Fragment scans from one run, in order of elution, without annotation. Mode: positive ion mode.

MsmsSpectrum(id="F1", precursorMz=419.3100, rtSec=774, mz=np.array([71.040, 113.014, 127.014, 141.134, 148.934, 167.025, 261.045, 271.162, 275.047, 279.231, 293.142, 307.201, 334.963, 359.178, 361.066, 383.406, 401.263, 402.247]), intensity=np.array([12, 9, 100, 5, 20, 5, 7, 4, 87, 7, 73, 7, 4, 16, 6, 5, 37, 5]))

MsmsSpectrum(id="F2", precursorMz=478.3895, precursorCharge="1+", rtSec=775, mz=np.array([207.135, 297.225, 342.982, 347.167, 349.192, 391.326, 392.974, 394.054, 396.455, 403.486, 405.327, 419.330, 421.342, 437.286, 445.443, 460.328, 461.276, 469.681]), intensity=np.array([13, 35, 36, 37, 50, 17, 15, 16, 40, 18, 31, 20, 25, 13, 13, 100, 68, 19]))

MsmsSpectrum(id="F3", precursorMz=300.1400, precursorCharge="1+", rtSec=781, mz=np.array([112.111, 123.131, 142.109, 166.008, 168.127, 181.075, 182.044, 216.183, 239.865, 240.998, 243.194, 255.134, 258.048, 259.027, 281.164, 282.205, 283.062, 284.098]), intensity=np.array([16, 31, 16, 13, 11, 14, 13, 13, 60, 20, 24, 19, 20, 18, 13, 74, 100, 13]))

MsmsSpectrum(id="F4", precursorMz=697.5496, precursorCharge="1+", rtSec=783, mz=np.array([254.218, 272.265, 453.179, 475.147, 612.205, 613.192, 621.626, 635.120, 637.268, 639.115, 649.229, 653.730, 655.160, 661.214, 665.560, 679.365, 680.405, 681.047]), intensity=np.array([100, 57, 8, 8, 14, 10, 6, 6, 22, 18, 6, 6, 6, 8, 6, 53, 25, 6]))

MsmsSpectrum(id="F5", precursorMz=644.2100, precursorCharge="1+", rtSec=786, mz=np.array([223.125, 356.043, 357.098, 371.079, 372.188, 373.112, 446.892, 459.277, 514.476, 559.177, 559.860, 581.032, 594.180, 595.121, 609.317, 625.518, 626.441, 627.356]), intensity=np.array([11, 14, 11, 19, 18, 42, 25, 33, 11, 11, 11, 18, 16, 100, 21, 20, 28, 64]))

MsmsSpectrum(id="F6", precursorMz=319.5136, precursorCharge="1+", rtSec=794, mz=np.array([107.867, 111.122, 133.039, 151.137, 157.126, 191.070, 258.999, 259.932, 261.061, 273.183, 275.152, 277.156, 278.790, 287.722, 296.861, 301.243, 302.178, 303.100]), intensity=np.array([11, 8, 8, 7, 7, 21, 21, 10, 7, 7, 7, 8, 100, 8, 22, 55, 27, 8]))

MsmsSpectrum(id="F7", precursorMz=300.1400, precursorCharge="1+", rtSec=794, mz=np.array([123.057, 126.115, 168.124, 181.179, 210.038, 214.069, 230.998, 237.117, 240.297, 247.285, 254.255, 257.129, 259.084, 264.067, 266.276, 282.232, 283.199, 285.111]), intensity=np.array([8, 5, 17, 13, 11, 4, 6, 8, 8, 5, 15, 5, 15, 6, 9, 100, 55, 11]))

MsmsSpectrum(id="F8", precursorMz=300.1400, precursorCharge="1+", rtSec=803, mz=np.array([113.006, 128.077, 179.931, 187.975, 206.216, 209.117, 212.081, 222.113, 240.080, 241.122, 242.218, 254.945, 258.040, 265.322, 272.178, 282.299, 283.230, 284.035]), intensity=np.array([11, 12, 11, 26, 32, 16, 25, 9, 20, 25, 23, 15, 9, 24, 20, 88, 100, 28]))

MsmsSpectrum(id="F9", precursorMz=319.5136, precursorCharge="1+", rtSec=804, mz=np.array([108.024, 109.095, 127.152, 143.060, 158.024, 175.218, 191.095, 235.026, 243.093, 261.229, 263.099, 273.093, 275.154, 278.870, 283.126, 296.773, 301.152, 302.130]), intensity=np.array([19, 8, 9, 7, 8, 13, 32, 9, 8, 12, 15, 10, 8, 100, 14, 16, 45, 18]))

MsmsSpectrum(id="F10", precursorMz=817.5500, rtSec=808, mz=np.array([282.952, 415.494, 535.457, 547.240, 557.481, 575.539, 576.332, 681.338, 696.227, 729.329, 732.170, 733.135, 754.004, 756.956, 757.678, 759.611, 799.620, 800.570]), intensity=np.array([100, 4, 30, 4, 31, 6, 3, 4, 3, 4, 10, 8, 5, 4, 5, 5, 10, 29]))

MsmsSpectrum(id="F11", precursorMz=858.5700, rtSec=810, mz=np.array([483.004, 557.267, 696.776, 721.916, 723.146, 742.400, 773.107, 773.948, 792.081, 795.193, 797.756, 799.425, 814.178, 815.287, 820.422, 826.572, 840.509, 841.580]), intensity=np.array([15, 20, 17, 16, 21, 17, 37, 60, 15, 43, 22, 100, 24, 34, 23, 26, 51, 38]))

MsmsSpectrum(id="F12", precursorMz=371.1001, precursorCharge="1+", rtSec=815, mz=np.array([91.057, 149.045, 266.999, 268.978, 281.051, 285.009, 299.062, 339.037, 355.069]), intensity=np.array([1, 6, 61, 3, 10, 100, 6, 4, 86]))

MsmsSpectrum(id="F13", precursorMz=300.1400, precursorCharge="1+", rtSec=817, mz=np.array([90.052, 123.126, 128.059, 154.110, 166.152, 171.103, 183.175, 186.102, 195.902, 214.980, 238.201, 241.122, 242.112, 255.279, 256.128, 258.083, 283.223, 300.142]), intensity=np.array([3, 3, 4, 2, 2, 3, 2, 2, 7, 5, 3, 10, 3, 6, 2, 11, 47, 100]))

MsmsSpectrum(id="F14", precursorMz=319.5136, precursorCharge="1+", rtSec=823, mz=np.array([137.169, 159.088, 169.166, 191.113, 233.990, 243.086, 249.131, 259.173, 260.235, 261.153, 276.919, 278.740, 284.157, 285.090, 289.180, 296.809, 301.256, 302.219]), intensity=np.array([10, 12, 9, 26, 8, 9, 7, 8, 11, 16, 19, 100, 8, 8, 10, 14, 48, 19]))

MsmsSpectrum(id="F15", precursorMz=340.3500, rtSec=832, mz=np.array([150.120, 164.129, 171.168, 185.208, 213.185, 227.219, 228.212, 241.195, 242.246, 255.286, 256.301, 269.236, 284.343, 303.326, 304.341, 305.318, 322.369, 323.325]), intensity=np.array([2, 2, 2, 2, 2, 2, 2, 2, 2, 3, 2, 2, 3, 4, 6, 48, 15, 100]))

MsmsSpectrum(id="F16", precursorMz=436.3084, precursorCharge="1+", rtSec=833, mz=np.array([98.975, 376.288, 394.299, 436.309]), intensity=np.array([4, 100, 20, 89]))

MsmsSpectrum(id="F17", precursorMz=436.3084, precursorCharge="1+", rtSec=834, mz=np.array([324.945, 376.175, 377.267, 378.156, 391.161, 394.246, 400.213, 418.350, 419.263]), intensity=np.array([1, 100, 23, 1, 3, 4, 2, 7, 4]))

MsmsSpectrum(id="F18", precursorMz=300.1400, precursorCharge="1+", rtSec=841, mz=np.array([162.015, 168.143, 173.144, 182.173, 186.880, 208.133, 210.141, 225.087, 239.963, 241.009, 244.069, 245.297, 251.173, 258.091, 259.150, 265.182, 282.213, 283.121]), intensity=np.array([8, 12, 12, 16, 9, 9, 12, 9, 9, 7, 15, 8, 12, 7, 26, 10, 62, 100]))

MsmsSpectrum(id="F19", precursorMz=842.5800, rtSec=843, mz=np.array([197.137, 280.027, 357.284, 467.534, 582.640, 614.405, 615.717, 619.422, 682.596, 729.293, 731.048, 757.272, 783.971, 806.694, 807.424, 823.760, 824.584, 825.531]), intensity=np.array([24, 25, 37, 20, 20, 37, 23, 49, 31, 39, 33, 100, 22, 42, 63, 31, 76, 34]))

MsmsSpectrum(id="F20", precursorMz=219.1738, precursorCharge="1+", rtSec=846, mz=np.array([101.004, 124.855, 135.167, 137.054, 149.102, 160.035, 163.090, 176.996, 177.886, 191.156, 201.122, 201.824, 203.155, 204.189]), intensity=np.array([3, 1, 5, 3, 1, 2, 5, 1, 1, 14, 21, 3, 100, 4]))

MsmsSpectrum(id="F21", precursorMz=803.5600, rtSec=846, mz=np.array([203.042, 204.063, 219.117, 220.106, 221.090, 561.292, 562.228, 618.217, 673.229, 674.195, 728.772, 729.557, 730.369, 783.991, 784.654, 785.591, 786.385]), intensity=np.array([6, 5, 100, 73, 19, 3, 2, 1, 1, 2, 1, 3, 9, 1, 2, 12, 31]))

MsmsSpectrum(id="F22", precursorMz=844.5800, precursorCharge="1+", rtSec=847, mz=np.array([235.052, 467.498, 606.530, 644.292, 700.102, 723.055, 732.324, 759.195, 759.921, 784.425, 785.417, 786.487, 787.408, 788.334, 800.078, 812.609, 826.807, 842.751]), intensity=np.array([4, 3, 3, 4, 5, 5, 6, 4, 13, 6, 4, 7, 16, 100, 5, 3, 6, 4]))

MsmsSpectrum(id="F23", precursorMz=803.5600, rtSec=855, mz=np.array([203.019, 204.034, 205.107, 219.051, 220.041, 221.078, 413.264, 505.200, 561.146, 562.204, 674.004, 718.005, 729.496, 730.410, 783.404, 784.786, 785.645, 786.348]), intensity=np.array([5, 5, 1, 100, 73, 18, 3, 1, 2, 2, 2, 1, 6, 10, 2, 5, 15, 35]))

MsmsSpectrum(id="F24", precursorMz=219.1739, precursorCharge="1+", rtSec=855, mz=np.array([109.096, 123.023, 137.062, 149.179, 159.029, 162.158, 172.019, 173.096, 178.084, 191.223, 201.256, 202.159, 203.046]), intensity=np.array([11, 22, 12, 38, 41, 20, 31, 7, 64, 24, 100, 21, 55]))

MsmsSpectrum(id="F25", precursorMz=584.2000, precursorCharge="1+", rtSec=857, mz=np.array([163.061, 237.079, 238.080, 239.076, 311.098, 312.098, 313.095]), intensity=np.array([1, 100, 31, 53, 5, 2, 6]))

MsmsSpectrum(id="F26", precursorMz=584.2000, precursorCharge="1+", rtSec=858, mz=np.array([237.023, 238.029, 239.001, 311.123, 312.151, 313.070, 371.163, 372.148, 373.036, 533.154, 535.004]), intensity=np.array([19, 8, 13, 2, 1, 3, 2, 2, 4, 1, 100]))

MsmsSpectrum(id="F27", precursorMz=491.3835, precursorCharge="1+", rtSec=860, mz=np.array([354.828, 363.357, 371.156, 391.301, 403.298, 405.772, 415.214, 417.275, 431.366, 432.404, 433.417, 435.237, 455.344, 467.738, 472.785, 473.433, 474.309, 482.972]), intensity=np.array([11, 8, 13, 8, 7, 8, 7, 7, 25, 6, 10, 18, 7, 8, 13, 100, 13, 74]))

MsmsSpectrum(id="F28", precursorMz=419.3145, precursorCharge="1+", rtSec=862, mz=np.array([71.102, 85.116, 127.067, 148.965, 167.008, 273.758, 275.098, 275.774, 292.143, 293.182, 359.007, 363.126, 376.933, 400.741, 401.377]), intensity=np.array([5, 10, 36, 100, 2, 2, 74, 1, 2, 46, 1, 2, 1, 2, 5]))

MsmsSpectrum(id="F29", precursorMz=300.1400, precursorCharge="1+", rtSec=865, mz=np.array([108.082, 164.959, 181.917, 212.223, 223.263, 237.114, 240.054, 241.019, 242.032, 254.196, 256.284, 258.217, 258.936, 264.214, 266.131, 282.247, 283.219, 300.136]), intensity=np.array([5, 6, 3, 6, 4, 3, 13, 4, 7, 4, 4, 10, 11, 3, 3, 22, 56, 100]))

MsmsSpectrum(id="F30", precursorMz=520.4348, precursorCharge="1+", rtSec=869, mz=np.array([264.170, 347.250, 357.062, 384.014, 384.784, 390.440, 432.348, 433.280, 434.973, 436.015, 437.009, 460.159, 461.255, 462.441, 484.454, 485.251, 502.363, 503.196]), intensity=np.array([4, 4, 13, 4, 4, 4, 5, 13, 8, 10, 4, 11, 6, 5, 7, 7, 42, 100]))

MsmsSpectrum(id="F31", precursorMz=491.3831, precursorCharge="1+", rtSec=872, mz=np.array([371.168, 401.377, 403.239, 407.050, 417.244, 423.072, 431.214, 433.190, 435.121, 445.334, 455.267, 456.175, 461.226, 472.481, 473.333, 474.296, 482.696, 483.318]), intensity=np.array([10, 7, 20, 10, 11, 7, 43, 24, 21, 7, 8, 8, 7, 8, 100, 17, 47, 32]))

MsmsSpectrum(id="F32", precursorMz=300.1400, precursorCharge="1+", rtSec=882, mz=np.array([125.028, 128.063, 149.088, 155.147, 169.185, 171.018, 172.149, 210.174, 226.219, 236.894, 240.057, 241.128, 254.042, 257.949, 258.856, 265.267, 282.101, 283.126]), intensity=np.array([5, 9, 7, 5, 11, 10, 5, 10, 17, 6, 34, 8, 8, 34, 14, 21, 71, 100]))

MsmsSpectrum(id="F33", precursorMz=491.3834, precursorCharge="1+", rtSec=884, mz=np.array([95.086, 121.891, 123.117, 164.921, 193.126, 273.331, 290.178, 311.353, 319.288, 357.147, 362.166, 371.162, 372.161, 425.350, 454.024]), intensity=np.array([19, 15, 34, 26, 33, 21, 17, 19, 17, 35, 17, 100, 20, 22, 17]))

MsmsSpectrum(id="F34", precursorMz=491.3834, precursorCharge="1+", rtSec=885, mz=np.array([371.081, 389.213, 406.964, 409.405, 417.293, 419.298, 429.243, 431.318, 433.158, 435.108, 449.128, 458.353, 459.371, 473.188, 474.230, 482.687, 483.323, 491.376]), intensity=np.array([8, 5, 5, 5, 6, 6, 5, 19, 20, 6, 5, 7, 9, 100, 17, 39, 9, 27]))

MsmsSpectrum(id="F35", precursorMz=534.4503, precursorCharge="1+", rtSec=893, mz=np.array([371.211, 409.245, 421.477, 423.159, 446.251, 447.297, 449.422, 460.334, 474.683, 476.452, 477.367, 478.411, 492.481, 498.212, 502.332, 516.422, 517.437, 525.983]), intensity=np.array([59, 17, 13, 19, 19, 87, 22, 16, 57, 17, 12, 13, 13, 20, 16, 100, 96, 13]))

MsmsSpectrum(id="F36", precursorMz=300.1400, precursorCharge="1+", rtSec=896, mz=np.array([98.039, 114.081, 123.027, 134.968, 140.126, 168.007, 200.237, 216.183, 223.183, 240.074, 241.056, 241.801, 243.259, 257.947, 265.200, 272.189, 282.248, 283.139]), intensity=np.array([5, 6, 4, 5, 6, 12, 14, 5, 6, 12, 9, 9, 5, 12, 13, 14, 96, 100]))

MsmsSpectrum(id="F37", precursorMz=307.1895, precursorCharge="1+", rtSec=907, mz=np.array([109.101, 121.028, 149.023, 169.046, 220.068, 226.886, 238.078, 251.047, 289.101, 307.187]), intensity=np.array([1, 1, 100, 5, 26, 7, 33, 2, 2, 3]))

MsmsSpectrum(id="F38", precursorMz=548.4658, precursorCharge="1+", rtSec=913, mz=np.array([123.115, 124.954, 202.953, 204.980, 215.132, 220.963, 268.713, 301.146, 319.157, 345.137, 346.142, 347.139, 348.148, 349.130, 363.147, 364.152, 367.137, 385.175]), intensity=np.array([3, 3, 32, 4, 7, 14, 3, 5, 12, 100, 10, 5, 5, 23, 61, 5, 8, 3]))

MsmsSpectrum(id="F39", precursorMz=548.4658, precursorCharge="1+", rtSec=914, mz=np.array([345.046, 346.039, 346.996, 348.057, 349.147, 363.137, 408.186, 409.031, 430.338, 463.010, 464.174, 487.657, 489.302, 490.196, 505.527, 513.420, 530.306, 531.336]), intensity=np.array([100, 9, 10, 5, 16, 10, 14, 6, 7, 8, 8, 6, 5, 4, 6, 4, 33, 19]))

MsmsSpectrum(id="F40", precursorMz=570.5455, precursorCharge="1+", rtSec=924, mz=np.array([121.005, 123.041, 135.009, 137.034, 149.025, 151.079, 152.971, 158.115, 163.086, 207.139, 225.138, 254.260, 272.261, 328.291, 371.181, 496.466, 514.471, 553.370]), intensity=np.array([4, 5, 10, 6, 5, 3, 4, 3, 4, 4, 45, 23, 100, 15, 3, 12, 3, 7]))

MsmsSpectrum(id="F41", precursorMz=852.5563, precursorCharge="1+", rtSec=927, mz=np.array([202.950, 264.938, 282.949, 283.790, 401.205, 563.253, 569.821, 570.492, 581.183, 592.479, 610.419, 628.308, 690.485, 834.522]), intensity=np.array([2, 2, 100, 2, 1, 1, 2, 41, 2, 43, 11, 1, 1, 1]))

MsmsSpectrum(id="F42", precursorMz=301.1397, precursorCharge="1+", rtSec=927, mz=np.array([129.002, 137.122, 160.936, 171.042, 204.196, 205.970, 213.908, 240.241, 241.242, 245.080, 255.229, 257.256, 259.044, 265.265, 268.118, 283.343, 284.264, 301.144]), intensity=np.array([1, 1, 3, 2, 1, 1, 2, 89, 2, 3, 7, 1, 6, 2, 1, 15, 5, 100]))

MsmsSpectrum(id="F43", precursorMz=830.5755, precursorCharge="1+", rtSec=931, mz=np.array([183.940, 433.263, 454.308, 541.295, 570.444, 588.446, 644.720, 645.419, 674.327, 684.520, 685.360, 686.576, 690.439, 730.623, 745.390, 784.649, 812.615, 813.560]), intensity=np.array([13, 11, 11, 22, 67, 20, 15, 100, 22, 16, 85, 20, 19, 13, 11, 20, 39, 27]))

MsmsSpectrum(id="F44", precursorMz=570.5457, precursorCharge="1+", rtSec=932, mz=np.array([121.034, 123.039, 124.972, 135.093, 137.028, 149.039, 151.112, 153.096, 158.157, 207.219, 225.156, 254.245, 271.336, 272.271, 273.241, 328.219, 496.545, 514.518]), intensity=np.array([5, 5, 4, 10, 6, 5, 4, 5, 3, 5, 45, 21, 10, 100, 3, 18, 13, 4]))

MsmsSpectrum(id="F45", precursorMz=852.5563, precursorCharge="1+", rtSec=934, mz=np.array([203.031, 265.051, 283.025, 283.852, 401.171, 570.535, 581.282, 592.502, 610.521, 628.408, 690.532, 834.551]), intensity=np.array([1, 2, 100, 3, 1, 41, 2, 43, 10, 1, 1, 2]))

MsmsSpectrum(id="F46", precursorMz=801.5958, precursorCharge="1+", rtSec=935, mz=np.array([184.035, 222.077, 425.168, 463.260, 464.290, 522.632, 523.335, 536.233, 592.386, 606.393, 607.378, 608.405, 634.465, 635.425, 636.408, 637.410, 652.403, 755.572]), intensity=np.array([17, 4, 2, 3, 2, 2, 15, 2, 4, 4, 30, 2, 14, 47, 100, 2, 20, 8]))

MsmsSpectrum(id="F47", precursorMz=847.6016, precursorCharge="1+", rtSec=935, mz=np.array([184.061, 222.030, 299.266, 401.340, 469.371, 591.398, 661.697, 673.619, 706.650, 743.354, 749.558, 802.321, 803.518, 811.602, 816.428, 824.596, 829.532, 830.740]), intensity=np.array([29, 42, 26, 46, 42, 29, 31, 34, 72, 28, 30, 61, 32, 34, 47, 29, 100, 30]))

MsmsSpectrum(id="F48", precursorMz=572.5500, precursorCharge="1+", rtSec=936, mz=np.array([122.102, 123.040, 135.043, 136.031, 137.094, 225.170, 226.204, 227.237, 254.287, 255.286, 272.292, 273.306, 274.317, 328.329, 329.349, 497.534, 498.593, 515.790]), intensity=np.array([5, 6, 12, 7, 7, 49, 38, 5, 17, 20, 85, 100, 11, 12, 20, 21, 6, 6]))

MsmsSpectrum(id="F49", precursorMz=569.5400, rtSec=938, mz=np.array([120.965, 123.024, 125.043, 135.000, 137.026, 149.042, 151.049, 153.018, 158.100, 163.048, 172.128, 207.153, 225.136, 254.266, 272.252, 328.294, 496.472, 514.497]), intensity=np.array([4, 6, 2, 10, 6, 7, 4, 3, 3, 4, 3, 5, 48, 25, 100, 14, 14, 3]))

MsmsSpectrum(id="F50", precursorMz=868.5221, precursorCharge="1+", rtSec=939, mz=np.array([262.963, 280.973, 298.984, 299.258, 328.254, 346.333, 417.170, 435.181, 464.245, 482.256, 505.188, 552.261, 570.272, 579.224, 597.235, 644.308, 724.481, 868.521]), intensity=np.array([8, 66, 40, 48, 22, 41, 7, 8, 11, 8, 13, 16, 9, 8, 18, 17, 42, 100]))

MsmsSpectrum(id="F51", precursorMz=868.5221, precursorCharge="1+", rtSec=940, mz=np.array([280.998, 299.091, 328.152, 346.217, 417.029, 464.172, 505.095, 523.185, 552.201, 566.250, 570.234, 574.945, 579.134, 597.147, 626.250, 644.292, 724.396, 850.398]), intensity=np.array([15, 38, 21, 26, 12, 36, 48, 10, 94, 9, 37, 7, 46, 28, 77, 47, 100, 48]))

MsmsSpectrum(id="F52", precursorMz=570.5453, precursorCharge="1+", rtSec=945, mz=np.array([123.068, 135.030, 137.079, 148.973, 151.095, 163.102, 207.182, 225.172, 226.199, 254.293, 272.285, 273.304, 328.318, 329.411, 496.496, 497.523, 515.058, 562.888]), intensity=np.array([6, 11, 5, 5, 4, 4, 4, 45, 8, 22, 100, 22, 15, 4, 14, 6, 26, 4]))

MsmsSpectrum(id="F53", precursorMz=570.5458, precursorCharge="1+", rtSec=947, mz=np.array([121.108, 123.089, 135.021, 137.119, 149.068, 151.059, 158.091, 163.131, 207.168, 225.112, 254.203, 271.191, 272.215, 273.234, 328.288, 496.448, 514.272, 553.386]), intensity=np.array([4, 5, 10, 6, 6, 4, 3, 4, 4, 50, 22, 4, 100, 3, 16, 15, 11, 4]))

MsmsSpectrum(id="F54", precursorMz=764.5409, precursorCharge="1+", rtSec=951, mz=np.array([176.962, 194.936, 448.234, 475.312, 493.257, 522.302, 569.770, 570.523, 591.785, 592.527, 610.537, 690.501, 746.528]), intensity=np.array([2, 97, 2, 1, 2, 4, 5, 79, 4, 100, 9, 1, 2]))

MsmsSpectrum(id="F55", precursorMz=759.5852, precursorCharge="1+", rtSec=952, mz=np.array([280.970, 344.244, 430.046, 447.417, 481.296, 503.034, 504.140, 506.418, 570.562, 572.412, 574.496, 629.500, 685.365, 699.682, 701.291, 713.510, 741.446, 742.425]), intensity=np.array([24, 22, 33, 17, 16, 20, 28, 15, 100, 19, 14, 25, 38, 23, 41, 18, 83, 31]))

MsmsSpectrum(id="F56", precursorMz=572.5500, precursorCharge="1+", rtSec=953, mz=np.array([123.076, 135.062, 136.062, 137.060, 149.070, 150.092, 158.189, 163.164, 225.170, 226.219, 254.299, 255.300, 272.293, 273.307, 274.287, 328.343, 329.342, 497.504]), intensity=np.array([7, 12, 8, 7, 7, 5, 6, 6, 48, 39, 20, 23, 100, 99, 11, 13, 20, 20]))

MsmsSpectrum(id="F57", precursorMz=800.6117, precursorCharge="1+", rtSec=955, mz=np.array([184.121, 230.957, 308.098, 335.345, 387.169, 437.244, 511.128, 569.631, 570.542, 627.414, 646.374, 664.513, 712.468, 713.564, 714.543, 781.621, 782.626, 783.932]), intensity=np.array([7, 81, 11, 9, 9, 11, 34, 8, 100, 11, 69, 11, 13, 25, 13, 16, 30, 7]))

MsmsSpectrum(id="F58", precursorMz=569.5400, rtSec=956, mz=np.array([109.092, 135.116, 138.997, 141.158, 150.180, 151.092, 153.194, 157.984, 159.181, 162.150, 188.112, 225.254, 254.304, 272.296, 344.414, 554.592]), intensity=np.array([3, 2, 4, 8, 2, 4, 3, 4, 2, 8, 3, 19, 13, 100, 3, 4]))

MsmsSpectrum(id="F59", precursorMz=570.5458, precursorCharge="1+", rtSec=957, mz=np.array([121.018, 123.134, 134.984, 137.015, 149.045, 151.108, 153.107, 207.159, 225.157, 226.239, 254.252, 255.281, 272.262, 273.286, 328.319, 329.402, 496.490, 497.525]), intensity=np.array([5, 6, 10, 4, 5, 4, 3, 4, 39, 8, 20, 5, 100, 20, 16, 3, 11, 5]))

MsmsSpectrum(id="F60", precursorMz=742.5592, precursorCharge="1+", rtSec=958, mz=np.array([153.012, 307.058, 393.347, 413.031, 496.327, 569.410, 570.486, 589.034, 602.156, 618.703, 631.289, 640.376, 666.531, 668.588, 684.334, 706.547, 724.178, 725.406]), intensity=np.array([3, 2, 4, 4, 3, 6, 100, 4, 5, 4, 3, 3, 4, 3, 3, 4, 27, 6]))

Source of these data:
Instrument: LTQ Velos ETD
Study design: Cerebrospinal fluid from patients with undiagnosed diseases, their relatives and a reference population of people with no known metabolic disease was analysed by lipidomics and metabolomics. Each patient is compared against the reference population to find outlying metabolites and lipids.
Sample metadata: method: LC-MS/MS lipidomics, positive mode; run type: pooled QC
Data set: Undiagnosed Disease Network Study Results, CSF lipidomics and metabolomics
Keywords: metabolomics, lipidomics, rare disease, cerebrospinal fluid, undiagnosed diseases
